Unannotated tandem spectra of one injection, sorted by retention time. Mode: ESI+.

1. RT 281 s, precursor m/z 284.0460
# 50-100%
203.103, 256.095, 239.139, 268.097
# 10-50%
266.079, 255.110, 242.118, 240.096, 157.067, 209.131, 227.137, 241.090, 244.095, 267.114, 269.083, 217.117, 241.072, 237.092, 269.064, 239.160, 184.081, 269.126, 243.153, 217.091, 270.080, 171.083, 266.127, 145.068, 217.077

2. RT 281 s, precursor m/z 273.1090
# 50-100%
233.042, 254.117, 256.104, 230.077
# 10-50%
254.047, 230.118, 254.082, 256.088, 202.084, 228.102, 212.234, 257.127, 216.109, 188.071, 256.059, 258.116, 231.079, 258.070, 259.126, 244.098, 246.097, 247.088, 256.130, 255.118, 213.100

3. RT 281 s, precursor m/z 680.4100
# 50-100%
665.205, 567.286, 664.353, 661.223, 663.256, 662.235, 598.215, 446.714, 160.077, 635.220, 664.301
# 10-50%
665.316, 662.310, 644.207, 620.258, 662.196, 293.146, 636.315, 555.176, 474.231, 664.067, 666.278, 665.276, 540.261, 621.180, 666.224, 662.271, 492.150, 507.213

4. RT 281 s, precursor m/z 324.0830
# 50-100%
306.112, 256.135, 307.101, 282.111, 308.095, 307.135, 309.125, 297.129, 242.084, 278.126, 210.126
# 10-50%
308.132, 309.093, 244.990, 293.093, 296.127, 281.101, 283.104, 244.102, 309.156, 280.095, 280.142, 297.083, 266.125, 305.102

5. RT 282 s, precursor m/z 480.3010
# 50-100%
480.304
# 10-50%
367.220
# 0-10%
322.210, 368.223, 350.205, 221.128, 254.137, 321.215, 434.223, 465.156, 461.205, 465.180, 462.125, 463.143, 462.206, 438.153, 451.201, 453.199, 434.260, 462.182, 435.218, 464.151, 463.176

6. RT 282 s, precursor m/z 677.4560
# 50-100%
331.189
# 10-50%
332.196, 297.183, 295.167, 279.173, 645.380, 494.271
# 0-10%
677.461, 661.270, 277.153, 298.191, 329.209, 661.228, 476.196, 267.142, 267.173, 660.305, 662.218, 597.223, 491.209, 424.117, 645.338, 197.133, 535.184, 633.238, 541.197, 313.183, 199.151, 280.177

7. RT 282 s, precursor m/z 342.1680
# 50-100%
342.166, 324.122
# 10-50%
327.114, 325.118, 324.159, 326.136, 300.119, 326.171, 300.158, 271.083, 323.140, 314.139, 299.139, 323.180, 327.086, 299.124, 326.116, 324.267, 323.091, 281.115, 296.123
# 0-10%
309.084, 325.149, 314.178, 324.087, 327.149, 326.091

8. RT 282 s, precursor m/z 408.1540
# 50-100%
408.149
# 10-50%
390.127, 392.146, 391.174, 348.121, 393.178
# 0-10%
393.145, 342.207, 382.215, 394.164, 280.135, 369.136, 366.191, 363.162, 392.106, 391.130, 365.183, 366.142, 365.152, 389.155, 367.155, 390.162, 379.131

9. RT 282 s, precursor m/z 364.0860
# 50-100%
336.126, 348.115, 322.147, 235.146, 324.120, 320.125, 349.123
# 10-50%
349.158, 322.107, 337.156, 250.085, 339.170, 292.096, 320.149, 293.101, 346.112, 347.106, 338.132, 336.165, 320.096, 350.138, 260.173, 321.105, 306.073, 346.148, 266.125, 287.109, 337.126, 307.139, 306.114

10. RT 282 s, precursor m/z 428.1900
# 50-100%
383.142
# 10-50%
411.165, 221.163, 388.128, 292.165, 414.142, 413.200, 386.171, 411.212, 387.130, 409.170, 410.143, 402.141, 225.101, 214.087, 412.155, 153.104, 411.140, 412.117, 370.139

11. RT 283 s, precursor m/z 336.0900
# 50-100%
233.072
# 10-50%
294.109, 292.096, 318.115, 308.122, 295.111, 226.090, 234.069, 318.077, 322.113, 319.094, 308.093, 226.077, 230.122, 309.116, 293.122, 278.113, 321.155, 268.099, 280.135, 291.104, 261.073, 310.105, 290.120, 221.164, 292.145, 261.060, 310.143, 321.131

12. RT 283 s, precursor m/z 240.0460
# 50-100%
198.093, 224.070, 211.074, 170.063, 199.078, 202.090, 212.077, 170.076, 240.042, 214.078
# 10-50%
225.977, 214.117, 224.111, 223.095, 224.089, 197.101, 201.089, 226.082, 226.095, 215.065, 183.074, 220.034, 228.084, 213.094, 213.113, 222.092

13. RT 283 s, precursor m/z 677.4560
# 50-100%
331.190
# 10-50%
494.274, 295.169, 645.381, 332.194, 659.264, 660.264, 297.184, 663.227, 658.217, 340.177
# 0-10%
279.176, 646.384, 495.271, 662.196, 662.232, 663.259, 277.155, 309.067, 313.176, 632.266, 542.205, 661.380, 249.169, 120.080, 280.171, 616.251

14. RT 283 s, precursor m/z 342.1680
# 50-100%
296.140, 342.168
# 10-50%
324.086, 324.124, 297.146, 302.099, 300.116, 183.054, 326.099, 325.160, 314.102, 327.142, 325.127, 324.163, 298.150, 325.095, 326.141, 211.054, 161.060, 243.091, 313.154, 314.134, 323.142

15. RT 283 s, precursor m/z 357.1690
# 50-100%
312.137, 324.120, 339.177, 340.105, 175.082, 342.136, 244.100, 313.146, 341.115, 330.232, 163.124, 330.147, 338.155, 298.107, 310.145, 333.124
# 10-50%
339.143, 298.140, 312.119, 343.166, 343.113, 340.150, 314.135, 338.139

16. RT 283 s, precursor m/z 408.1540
# 50-100%
391.138, 364.161, 365.153, 382.210, 364.118, 393.136, 349.144
# 10-50%
247.088, 390.150, 384.192, 378.128, 392.118, 391.170, 390.182, 392.147, 348.158, 393.191, 283.128, 351.129

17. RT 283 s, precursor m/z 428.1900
# 50-100%
411.137, 412.231, 369.142, 410.186, 412.129, 384.137, 383.172
# 10-50%
410.128, 238.087, 100.107, 399.162, 384.217, 409.220, 385.155

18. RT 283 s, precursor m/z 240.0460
# 50-100%
195.082, 214.086, 212.072, 212.104, 223.088, 223.073
# 10-50%
211.076, 198.090, 199.074, 197.074, 213.081, 213.097, 196.079, 226.075, 215.120, 214.123, 169.071, 197.106, 225.061, 213.067, 200.110, 171.070, 211.105, 196.097, 215.067, 132.071, 168.080, 183.074, 199.092, 215.090, 185.056, 158.086, 224.066, 200.075

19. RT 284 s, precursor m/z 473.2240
# 50-100%
473.231
# 10-50%
455.222
# 0-10%
458.146, 176.073, 323.130, 456.188, 229.118, 171.045, 455.158, 456.220, 458.181, 459.157, 456.246, 413.136, 454.135, 303.169, 432.155, 459.216, 428.154

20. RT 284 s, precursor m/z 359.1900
# 50-100%
318.109, 343.151, 343.100, 317.142, 330.178, 344.089, 341.139, 332.125, 342.133, 340.153, 320.130, 316.142, 342.209, 333.114, 343.119, 287.074, 302.112, 248.091, 312.125, 342.108
# 10-50%
316.095, 260.108, 245.080, 315.119, 313.135, 320.106, 331.119

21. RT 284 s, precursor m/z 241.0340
# 50-100%
226.083, 212.075, 195.079, 227.095, 226.094, 198.093, 229.074, 212.109, 225.096, 213.081
# 10-50%
215.066, 214.087, 199.072, 201.075, 213.099, 200.071, 212.094, 197.077, 224.108, 213.051, 196.077, 184.066, 187.094, 202.020, 202.081, 225.058, 226.047, 215.122, 167.082, 228.086

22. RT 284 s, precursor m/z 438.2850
# 50-100%
420.179, 419.198, 421.182, 422.162, 422.200, 297.187, 424.166, 394.182, 420.143
# 10-50%
396.182, 395.202, 421.147, 378.122, 423.132, 380.150, 381.129, 392.214, 258.115, 281.133, 423.170, 411.188, 307.116, 379.173, 395.180, 420.249

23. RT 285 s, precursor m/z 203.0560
# 50-100%
164.060
# 10-50%
160.098, 161.106, 162.057, 188.081, 187.061, 159.098, 161.059, 174.095, 176.069, 185.059, 162.115, 93.060, 185.110, 160.073, 189.066, 165.043, 161.048
# 0-10%
189.016, 165.067, 190.076, 175.093, 178.081, 174.054, 107.045, 175.062, 91.056, 177.103

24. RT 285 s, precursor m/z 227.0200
# 50-100%
184.076, 202.086, 211.077, 199.086, 188.064, 188.078
# 10-50%
212.071, 199.069, 201.101, 186.050, 188.107, 171.077, 200.103, 199.112, 200.069, 213.078, 214.061, 197.058, 184.109, 224.061, 182.096, 189.056, 160.074, 209.106, 172.078, 186.091, 198.101, 201.071, 214.082, 211.098, 202.063

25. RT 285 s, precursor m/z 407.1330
# 50-100%
390.135, 392.146, 391.162
# 10-50%
390.173, 391.119, 348.130, 365.146, 380.173, 364.136, 389.166, 376.134, 366.141, 350.138, 392.112, 347.130, 363.167, 363.142, 393.135, 388.168, 250.150, 249.163, 293.113, 379.187, 392.090, 389.119, 362.128

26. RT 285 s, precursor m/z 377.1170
# 50-100%
377.114, 360.130, 361.135, 362.134
# 10-50%
359.138, 359.173, 363.123, 320.146, 360.077, 359.105, 361.164, 362.100, 349.134, 337.122, 319.114, 334.176, 350.110, 336.128, 358.149, 338.105, 335.115

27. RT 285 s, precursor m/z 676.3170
# 50-100%
501.176, 660.240, 658.282, 661.247, 659.304, 660.272, 401.213, 183.146, 543.279, 643.375, 659.175, 277.118, 631.651, 659.237, 483.232, 658.322, 583.240, 197.132, 658.252, 659.274, 502.203, 661.214, 633.266, 633.331, 368.103, 163.036, 279.090
# 10-50%
217.094, 338.157, 593.184

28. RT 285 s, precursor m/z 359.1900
# 50-100%
344.131, 345.129, 342.113, 314.129, 316.087, 343.138, 340.147, 315.159, 331.148, 341.105, 319.132
# 10-50%
342.090, 332.176, 232.099, 344.171, 330.126, 302.111, 316.186, 317.090

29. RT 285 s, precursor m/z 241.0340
# 50-100%
229.073, 202.079
# 10-50%
198.087, 196.078, 226.084, 199.087, 214.085, 216.097, 200.091, 226.050, 225.092, 197.078, 241.033, 229.097, 195.085, 201.076, 224.100, 212.109, 168.084, 200.065, 199.044, 203.114, 201.093, 197.097, 225.105, 199.058, 215.055, 200.110, 213.099, 187.076, 213.080, 201.107, 228.094, 215.111

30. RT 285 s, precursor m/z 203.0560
# 50-100%
164.061, 161.104
# 10-50%
123.055, 159.089, 174.090, 160.100, 188.078, 189.078, 187.076, 178.073, 145.075, 160.080, 174.106, 177.066, 158.096, 162.089, 161.079, 179.082, 177.055, 165.071, 163.061, 190.078, 162.058, 122.022, 187.108, 163.079, 176.110

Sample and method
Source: Lecanicillium psalliotae
Instrument: Xevo TQ MS
Sample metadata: medium: coffee; strain: H35
Study: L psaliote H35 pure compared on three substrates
